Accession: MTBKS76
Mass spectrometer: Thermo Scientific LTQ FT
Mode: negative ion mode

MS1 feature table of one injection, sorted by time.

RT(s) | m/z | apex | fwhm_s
2285 | 207.060 | 5.3e3 | 268
2287 | 775.284 | 3.9e3 | 12
2287 | 737.305 | 3.2e3 | 12
2287 | 726.333 | 2.1e3 | 12
2287 | 1151.536 | 2.0e3 | 16
2289 | 689.304 | 9.4e3 | 17
2289 | 264.968 | 4.8e3 | 307
2289 | 442.926 | 2.0e3 | 303
2289 | 1129.567 | 1.9e3 | 25
2289 | 1144.520 | 1.7e3 | 12
2289 | 530.899 | 1.2e3 | 297
2289 | 524.882 | 9.0e2 | 74
2292 | 789.355 | 9.4e2 | 142
2292 | 366.114 | 7.7e2 | 60
2294 | 1248.528 | 2.5e3 | 10
2294 | 1321.657 | 1.7e3 | 293
2294 | 310.931 | 1.0e3 | 290
2296 | 719.259 | 4.5e3 | 18
2296 | 701.304 | 4.3e3 | 18
2296 | 236.096 | 7.5e2 | 34
2299 | 316.948 | 1.2e3 | 39
2299 | 1146.621 | 7.7e2 | 31
2302 | 939.243 | 2.0e3 | 11
2302 | 248.961 | 1.3e3 | 267
2302 | 521.225 | 9.9e2 | 13
2302 | 1090.546 | 9.1e2 | 13
2304 | 222.956 | 3.2e3 | 229
2304 | 1229.618 | 1.6e3 | 13
2304 | 705.279 | 1.2e3 | 19
2304 | 930.330 | 8.6e2 | 16
2307 | 987.318 | 2.8e3 | 13
2307 | 1331.654 | 2.1e3 | 11
2307 | 1125.537 | 1.8e3 | 10
2307 | 729.241 | 7.6e2 | 58
2310 | 645.278 | 2.9e3 | 18
2310 | 711.328 | 2.2e3 | 13
2310 | 719.315 | 7.9e2 | 27
2310 | 662.392 | 7.6e2 | 55
2312 | 222.765 | 1.5e3 | 295
2312 | 1038.510 | 1.4e3 | 11
2312 | 705.336 | 1.1e3 | 25
2312 | 445.245 | 9.9e2 | 14
2315 | 1116.527 | 5.1e3 | 14
2315 | 659.305 | 4.6e3 | 11
2315 | 1227.609 | 2.6e3 | 11
2315 | 1222.504 | 2.5e3 | 11
2315 | 1002.533 | 2.0e3 | 11
2315 | 739.324 | 1.1e3 | 16
2315 | 989.331 | 8.0e2 | 14
2318 | 242.944 | 1.6e3 | 307
2318 | 364.893 | 9.3e2 | 114
2321 | 650.371 | 8.6e2 | 142
2326 | 276.921 | 1.4e3 | 88
2326 | 971.360 | 1.1e3 | 38
2326 | 485.082 | 7.8e2 | 42
2329 | 931.347 | 6.4e3 | 14
2329 | 1037.324 | 2.8e3 | 11
2329 | 817.353 | 2.4e3 | 11
2329 | 853.331 | 1.7e3 | 11
2329 | 1092.566 | 1.5e3 | 11
2332 | 493.230 | 3.1e3 | 14
2332 | 655.233 | 1.2e3 | 17
2332 | 1215.686 | 1.1e3 | 142
2335 | 741.279 | 2.1e3 | 14
2335 | 448.117 | 1.2e3 | 277
2335 | 744.263 | 1.0e3 | 20
2335 | 1181.612 | 8.3e2 | 39
2338 | 947.287 | 6.3e3 | 14
2338 | 659.373 | 8.3e2 | 42
2340 | 440.929 | 3.3e3 | 309
2340 | 919.291 | 1.0e3 | 12
2343 | 266.965 | 3.1e3 | 307
2343 | 571.073 | 1.3e3 | 295
2346 | 916.494 | 1.0e3 | 12
2349 | 579.304 | 8.6e2 | 23
2352 | 484.078 | 3.0e3 | 302
2352 | 1090.549 | 2.4e3 | 11
2352 | 710.264 | 1.4e3 | 305
2352 | 777.320 | 1.4e3 | 20
2355 | 180.973 | 1.3e3 | 128
2360 | 728.275 | 2.0e3 | 304
2360 | 214.145 | 7.6e2 | 14
2363 | 685.241 | 9.5e2 | 28
2366 | 729.260 | 3.0e3 | 14
2366 | 639.236 | 8.2e2 | 31
2368 | 569.225 | 4.6e3 | 14
2368 | 735.347 | 1.1e3 | 14
2371 | 1048.539 | 5.8e3 | 14
2371 | 493.230 | 2.5e3 | 18
2371 | 1322.659 | 1.1e3 | 93
2374 | 515.251 | 1.3e3 | 14
2374 | 418.905 | 1.1e3 | 293
2374 | 225.062 | 9.1e2 | 299
2374 | 657.247 | 8.0e2 | 14
2377 | 387.157 | 3.8e3 | 18
2377 | 733.332 | 3.1e3 | 17
2377 | 705.281 | 1.8e3 | 20
2377 | 691.321 | 1.8e3 | 17
2380 | 160.957 | 5.7e3 | 182
2380 | 787.415 | 1.8e3 | 12
